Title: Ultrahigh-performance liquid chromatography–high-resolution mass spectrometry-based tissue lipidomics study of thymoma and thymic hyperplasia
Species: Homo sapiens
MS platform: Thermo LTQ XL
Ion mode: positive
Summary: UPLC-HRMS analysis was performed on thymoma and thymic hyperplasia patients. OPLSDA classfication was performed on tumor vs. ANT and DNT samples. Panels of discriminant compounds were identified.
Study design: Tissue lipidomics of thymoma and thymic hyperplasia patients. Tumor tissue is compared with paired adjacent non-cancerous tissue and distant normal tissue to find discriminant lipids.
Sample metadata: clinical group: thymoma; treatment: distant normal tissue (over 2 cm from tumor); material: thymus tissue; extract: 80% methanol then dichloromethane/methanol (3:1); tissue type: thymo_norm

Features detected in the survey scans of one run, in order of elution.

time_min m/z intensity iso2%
14.05 664.586 7.5e3 -
14.05 385.339 7.1e3 -
14.05 429.367 6.9e3 -
14.05 384.315 4.5e3 -
14.07 654.565 8.7e3 -
14.07 866.661 4.6e3 -
14.07 818.664 4.6e3 -
14.07 384.310 4.3e3 -
14.07 384.304 4.3e3 -
14.07 573.444 3.9e3 -
14.09 384.382 5.4e3 -
14.10 384.337 2.7e4 -
14.10 355.368 4.7e3 -
14.10 813.636 4.5e3 -
14.10 665.590 4.0e3 -
14.10 430.394 3.9e3 -
14.12 431.411 3.4e4 -
14.12 368.425 6.7e3 -
14.14 415.389 7.2e3 -
14.14 907.721 5.9e3 -
14.14 152.071 5.7e3 -
14.14 769.693 4.8e3 -
14.15 429.418 2.0e4 -
14.15 384.326 9.1e3 -
14.15 429.433 5.5e3 -
14.15 117.102 4.2e3 -
14.15 813.765 3.9e3 -
14.17 198.213 1.2e4 -
14.17 429.525 5.9e3 -
14.17 488.393 5.0e3 -
14.17 791.649 5.0e3 -
14.17 471.415 4.5e3 -
14.20 891.883 3.2e4 16
14.20 338.328 1.2e4 -
14.20 782.605 8.2e3 -
14.20 401.373 7.6e3 -
14.20 868.677 6.5e3 -
14.20 908.238 6.3e3 -
14.22 845.876 8.7e3 -
14.22 787.601 4.5e3 -
14.23 810.681 5.9e4 11
14.23 800.615 2.3e4 -
14.23 787.642 6.7e3 -
14.23 339.338 5.1e3 -
14.23 789.633 5.1e3 -
14.23 782.616 4.5e3 -
14.25 198.210 1.3e4 -
14.25 858.633 4.7e3 -
14.25 832.661 4.2e3 -
14.27 680.581 4.6e4 -
14.27 708.612 2.4e4 -
14.27 200.082 8.2e3 -
14.27 936.742 7.8e3 -
14.27 144.102 4.6e3 -
14.28 774.600 4.0e4 16
14.28 429.517 6.1e3 -
14.28 783.608 4.3e3 -
14.28 903.703 4.3e3 -
14.28 383.399 4.2e3 -
14.28 624.628 3.9e3 -
14.30 675.675 1.9e4 -
14.30 638.654 7.8e3 -
14.30 937.747 7.0e3 -
14.30 726.622 4.8e3 -
14.30 712.607 3.9e3 -
14.32 784.666 4.8e4 7
14.32 790.558 2.8e4 -
14.32 384.327 9.9e3 -
14.32 965.763 5.7e3 -
14.32 384.379 5.6e3 -
14.32 384.312 5.2e3 -
14.32 384.387 4.8e3 -
14.32 787.615 4.7e3 -
14.32 937.259 4.4e3 -
14.33 706.597 1.8e4 -
14.33 593.597 1.7e4 -
14.33 734.628 1.3e4 -
14.33 384.372 9.9e3 -
14.33 200.079 9.5e3 -
14.33 824.613 7.9e3 -
14.33 800.309 5.9e3 -
14.33 902.698 5.1e3 -
14.33 732.611 4.6e3 -
14.33 753.643 4.5e3 -
14.33 178.037 3.9e3 -
14.35 966.766 5.1e3 -
14.36 816.702 4.0e4 -
14.36 157.133 4.2e3 -
14.38 994.786 7.7e3 -
14.38 194.060 5.4e3 -
14.38 1000.786 4.5e3 -
14.38 806.648 4.1e3 -
14.38 650.523 3.9e3 -
14.38 187.047 3.9e3 -
14.40 494.564 7.2e3 -
14.40 669.201 5.5e3 -
14.40 408.335 4.9e3 -
14.40 429.436 4.1e3 -
14.41 876.682 1.3e4 -
14.41 152.070 6.2e3 -
14.41 818.589 6.0e3 -
14.41 338.320 4.8e3 -
14.41 793.673 4.8e3 -
14.43 429.395 1.7e4 -
14.43 121.120 8.2e3 -
14.43 1024.809 6.4e3 -
14.43 193.974 4.5e3 -
14.43 966.410 4.3e3 -
14.43 894.694 3.8e3 -
14.45 827.698 3.1e4 13
14.45 995.286 7.3e3 -
14.45 141.113 4.9e3 -
14.45 774.635 4.0e3 -
14.46 384.335 1.6e4 -
14.46 608.596 1.3e4 -
14.46 1023.804 7.7e3 -
14.46 152.071 7.5e3 -
14.46 429.427 5.6e3 -
14.46 960.730 3.8e3 -
14.48 429.423 8.8e3 -
14.48 801.724 5.1e3 -
14.48 850.667 4.8e3 -
14.50 823.663 7.1e3 -
14.50 767.658 6.3e3 -
14.50 871.645 5.5e3 -
14.50 172.064 5.1e3 -
14.50 688.884 5.1e3 -
14.50 117.102 4.4e3 -
14.50 125.071 4.2e3 -
14.50 664.462 3.9e3 -
14.51 280.264 5.4e3 -
14.51 708.238 4.3e3 -
14.53 846.619 1.6e4 -
14.53 223.149 1.3e4 -
14.53 707.895 1.0e4 -
14.53 1052.827 7.0e3 -
14.53 833.707 5.9e3 -
14.53 816.716 4.9e3 -
14.53 138.091 4.8e3 -
14.53 139.123 3.8e3 -
14.55 634.613 4.0e4 8
14.55 429.415 1.7e4 -
14.55 766.655 1.4e4 -
14.55 198.211 1.2e4 -
14.55 522.596 1.1e4 -
14.55 710.517 9.3e3 -
14.55 1046.792 8.2e3 -
14.55 385.359 7.7e3 -
14.55 305.303 6.4e3 -
14.55 834.713 5.2e3 -
14.55 664.623 4.8e3 -
14.55 1082.850 4.7e3 -
14.55 844.604 4.7e3 -
14.56 200.081 8.6e3 -
14.56 776.651 8.2e3 74
14.56 708.228 5.4e3 -
14.56 171.067 4.1e3 -
14.56 788.542 3.8e3 -
14.58 727.578 9.0e3 -
14.58 267.983 8.7e3 -
14.58 846.633 8.5e3 -
14.58 727.912 5.6e3 -
14.58 429.384 5.1e3 -
14.58 768.669 3.9e3 -
14.58 792.564 3.8e3 -
14.59 852.682 2.1e4 -
14.59 904.715 7.9e3 -
14.59 1082.352 4.7e3 -
14.59 676.679 4.1e3 -
14.61 834.635 2.7e4 -
14.61 666.602 8.3e3 -
14.61 781.637 4.9e3 -
14.61 746.587 4.1e3 -
14.61 780.948 4.0e3 -
14.63 640.587 4.0e4 -
14.63 619.526 9.4e3 -
14.63 835.652 8.0e3 -
14.63 792.670 7.9e3 -
14.63 668.617 6.3e3 -
14.63 831.691 6.0e3 -
14.63 1111.371 4.4e3 -
14.64 250.956 4.7e4 -
14.64 656.581 2.4e4 -
14.64 614.571 1.4e4 -
14.64 808.620 1.3e4 -
14.64 684.612 1.3e4 -
14.64 104.070 9.8e3 -
14.64 635.644 8.0e3 -
14.64 645.542 6.6e3 -
14.64 815.684 6.0e3 -
14.64 764.573 5.5e3 -
14.64 806.685 3.9e3 -
14.64 759.635 3.8e3 -
14.66 632.634 6.1e4 7
14.66 758.605 2.1e4 12
14.66 522.559 1.3e4 -
14.66 855.701 8.9e3 -
14.66 384.935 4.7e3 -
14.66 145.017 4.1e3 -
14.68 1136.803 1.5e4 -
14.68 677.691 8.8e3 -
14.68 580.601 6.8e3 -
14.68 660.639 4.6e3 -
14.68 736.541 4.3e3 -
14.68 765.944 4.3e3 -
14.68 832.699 4.2e3 -
14.69 798.680 2.0e4 -
14.69 429.395 1.5e4 -
14.69 785.287 5.0e3 -
14.71 854.697 1.5e4 -
14.71 651.675 1.5e4 -
14.71 657.584 9.7e3 -
14.71 550.627 4.6e3 -
14.71 428.390 4.6e3 -
14.73 810.637 8.0e3 -
14.73 766.273 8.0e3 -
14.73 125.071 5.2e3 -
14.73 793.674 4.4e3 -
14.73 820.664 4.4e3 -
14.74 804.636 4.1e3 -
14.74 905.716 4.0e3 -
14.76 780.633 1.1e4 -
14.76 339.336 4.1e3 -
14.76 307.055 4.0e3 -
14.78 198.211 1.5e4 -
14.78 663.453 1.3e4 -
14.78 764.638 1.2e4 -
14.78 784.620 1.0e4 -
14.78 338.324 7.4e3 -
14.78 686.584 5.8e3 -
14.78 190.105 4.2e3 -
14.78 401.410 4.1e3 -
14.79 670.610 3.8e4 -
14.79 630.617 2.6e4 -
14.79 870.693 1.2e4 -
14.79 818.661 8.7e3 -
14.79 721.643 7.0e3 -
14.79 920.708 5.5e3 -
14.79 191.086 4.9e3 -
14.81 681.483 3.8e4 -
14.81 384.336 2.1e4 -
14.81 815.655 2.0e4 -
14.81 844.677 1.7e4 25
14.81 974.748 1.5e4 -
14.81 198.212 1.5e4 -
14.81 1031.967 1.2e4 32
14.81 1053.950 8.1e3 -
14.81 385.363 5.8e3 -
14.81 804.967 5.7e3 -
14.81 800.324 5.6e3 -
14.81 565.565 5.2e3 -
14.81 283.019 5.1e3 -
14.81 782.649 4.1e3 -
14.81 384.310 4.0e3 -
14.81 712.608 3.8e3 -
14.82 815.665 2.4e4 -
14.82 815.751 2.2e4 -
14.82 928.759 9.1e3 -
14.82 815.765 9.1e3 -
14.82 773.274 6.7e3 -
14.82 151.035 5.9e3 -
14.82 804.704 4.9e3 -
14.82 664.460 4.5e3 -
14.82 573.444 4.2e3 -
14.84 837.680 3.6e4 11
14.84 644.594 1.2e4 -
14.84 894.693 1.1e4 -
14.84 203.928 7.4e3 -
14.84 1005.949 6.6e3 -
14.84 953.649 6.0e3 -
14.84 674.643 5.7e3 -
14.84 618.481 4.0e3 -
14.84 256.264 3.8e3 -
14.86 885.661 2.9e4 17
14.86 667.670 2.0e4 -
14.86 816.734 1.3e4 -
14.86 853.652 6.9e3 -
14.86 338.320 6.3e3 -
14.86 175.163 5.9e3 -
14.86 429.372 5.7e3 -
14.87 828.690 1.9e4 -
14.87 604.600 1.2e4 -
14.87 1019.641 5.4e3 -
14.87 816.783 5.4e3 -
14.87 272.938 5.4e3 -
14.87 427.327 5.0e3 -
14.87 537.534 4.9e3 -
14.87 781.674 4.7e3 -
14.87 119.089 4.6e3 -
14.87 713.567 4.5e3 -
14.87 339.332 4.4e3 -
14.87 739.627 4.3e3 -
14.89 682.597 5.4e4 -
14.89 708.613 4.2e4 -
14.89 736.644 2.0e4 -
14.89 710.629 1.8e4 -
14.89 815.669 1.7e4 -
14.89 200.084 1.1e4 -
14.89 765.642 8.0e3 -
14.89 790.670 7.0e3 -
14.89 445.399 5.8e3 -
14.89 1047.796 5.4e3 -
14.89 966.375 5.2e3 -
14.89 726.623 5.1e3 -
14.89 918.739 4.6e3 -
14.89 883.674 4.2e3 -
14.89 171.067 4.2e3 -
14.90 734.628 2.0e4 -
14.90 598.575 1.3e4 -
14.90 762.660 1.1e4 -
14.90 772.272 8.5e3 -
14.90 752.638 8.1e3 -
14.90 740.639 6.6e3 -
14.90 903.745 6.0e3 -
14.90 774.271 5.1e3 -
14.90 876.727 4.9e3 -
14.90 568.566 4.3e3 -
14.90 950.802 3.9e3 -
14.92 738.623 9.3e3 -
14.92 828.645 7.7e3 -
14.94 200.082 9.8e3 -
14.94 871.697 8.8e3 -
14.94 384.372 8.6e3 -
14.94 902.742 6.5e3 -
14.94 429.435 5.0e3 -
14.95 964.898 1.3e4 -
14.95 384.373 7.2e3 -
14.95 910.748 5.8e3 -
14.95 429.367 5.7e3 -
14.95 884.732 4.8e3 -
14.95 852.645 4.7e3 -
14.95 761.648 4.2e3 -
14.97 802.631 2.6e4 -
14.97 964.913 4.9e3 -
14.98 338.330 1.1e4 -
14.98 384.367 9.0e3 -
14.98 834.677 7.3e3 -
14.98 922.770 6.5e3 -
14.98 200.087 5.2e3 -
14.98 237.112 4.8e3 -
14.98 896.711 4.4e3 -
15.00 906.257 2.3e4 64
15.00 384.336 2.3e4 -
15.00 620.633 1.9e4 -
15.00 760.644 8.2e3 -
15.00 734.640 6.0e3 -
15.00 429.428 4.6e3 -
15.02 919.914 1.0e4 -
15.02 134.987 9.5e3 -
15.02 948.786 8.4e3 -
15.02 946.768 5.7e3 -
15.02 651.649 5.0e3 -
15.02 283.019 4.2e3 -
15.03 205.075 1.8e4 -
15.03 815.729 1.2e4 -
15.05 384.336 2.5e4 -
15.05 384.357 2.5e4 -
15.05 429.416 1.5e4 -
15.05 780.670 7.5e3 -
15.05 786.658 6.5e3 -
15.05 920.754 5.9e3 -
15.05 923.772 4.7e3 -
15.05 404.313 4.4e3 -
15.05 339.334 4.3e3 -
15.05 966.338 4.0e3 -
15.05 597.600 3.9e3 -
15.06 794.685 8.5e3 -
15.06 624.628 8.1e3 -
15.06 384.311 4.6e3 -
15.08 818.719 2.5e4 -
15.08 178.037 5.3e3 -
15.08 808.701 5.3e3 -
15.10 906.775 1.3e4 -
15.10 906.728 4.7e3 -
15.10 125.071 4.3e3 -
15.10 384.307 3.9e3 -
15.11 874.651 6.2e3 -
15.11 820.701 6.0e3 -
15.11 949.788 4.7e3 -
15.11 618.618 3.8e3 -
15.13 911.730 4.3e3 -
15.15 829.715 4.9e4 17
15.15 114.066 2.1e4 -
15.15 905.762 1.1e4 -
15.15 244.191 8.7e3 -
15.15 662.644 7.6e3 -
15.15 628.549 6.4e3 -
15.15 331.340 4.9e3 -
15.16 881.716 8.0e3 -
15.16 180.102 6.7e3 -
15.16 368.425 5.7e3 -
15.16 174.055 4.6e3 -
15.16 959.809 4.2e3 -
15.18 830.698 1.1e4 -
15.20 338.331 1.2e4 -
15.20 860.732 6.1e3 -
15.20 265.008 5.9e3 -
15.20 832.702 5.2e3 -
15.21 251.144 1.8e4 -
15.21 904.758 1.7e4 -
